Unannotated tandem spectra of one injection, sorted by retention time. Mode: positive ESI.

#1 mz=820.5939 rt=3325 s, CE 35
**VS, 70-100%** 642.223
**S, 30-70%** 337.358, 641.345, 785.809
**M, 10-30%** 470.221, 550.253, 624.515, 691.520, 753.216, 772.845

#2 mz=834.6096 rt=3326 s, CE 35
**VS, 70-100%** 337.317, 641.573
**M, 10-30%** 269.211, 361.324, 549.482, 623.524
**W, 0-10%** 286.798, 339.300, 463.504, 785.337

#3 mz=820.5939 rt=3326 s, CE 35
**VS, 70-100%** 338.328, 495.289, 625.473, 642.184, 643.441, 710.829, 803.744
**S, 30-70%** 773.345, 791.311, 804.834

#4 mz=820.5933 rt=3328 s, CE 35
**VS, 70-100%** 641.380
**S, 30-70%** 337.346
**M, 10-30%** 623.443
**W, 0-10%** 287.261, 361.327, 499.161, 549.495, 767.324, 785.300, 803.107

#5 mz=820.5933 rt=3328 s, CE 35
**VS, 70-100%** 642.397
**S, 30-70%** 641.424
**M, 10-30%** 337.339, 338.325, 507.936, 520.338, 549.809, 624.470, 803.956
**W, 0-10%** 515.673

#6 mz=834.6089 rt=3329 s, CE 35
**VS, 70-100%** 337.268, 641.381
**S, 30-70%** 623.537
**M, 10-30%** 287.254, 361.287, 549.497
**W, 0-10%** 269.267, 485.450, 531.559, 605.344

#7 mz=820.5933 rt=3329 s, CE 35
**VS, 70-100%** 643.710, 755.320
**S, 30-70%** 474.248, 513.566, 521.260, 773.400
**M, 10-30%** 282.227, 533.170, 689.362, 730.303

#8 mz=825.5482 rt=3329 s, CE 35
**VS, 70-100%** 521.339
**S, 30-70%** 545.407
**W, 0-10%** 522.273

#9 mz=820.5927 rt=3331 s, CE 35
**VS, 70-100%** 641.398
**S, 30-70%** 337.316
**M, 10-30%** 623.494, 785.379
**W, 0-10%** 287.263, 361.421, 549.493, 803.336

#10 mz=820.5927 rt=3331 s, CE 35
**VS, 70-100%** 642.440
**M, 10-30%** 338.339, 482.467, 585.579, 610.162, 641.660, 694.632, 790.510, 802.904, 804.511

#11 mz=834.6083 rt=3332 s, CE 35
**VS, 70-100%** 337.312, 641.429
**S, 30-70%** 623.586
**M, 10-30%** 287.235, 361.226, 549.376
**W, 0-10%** 269.327, 285.190, 543.415, 767.536

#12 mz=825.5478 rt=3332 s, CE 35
**VS, 70-100%** 521.336
**S, 30-70%** 545.295
**W, 0-10%** 522.401, 546.393

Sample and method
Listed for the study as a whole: Physcomitrium patens, blank sample
MS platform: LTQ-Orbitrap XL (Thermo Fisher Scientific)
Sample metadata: organism: Physcomitrium patens; tissue: gametophore; strain: Gransden; treatment: 18O treatment
Project: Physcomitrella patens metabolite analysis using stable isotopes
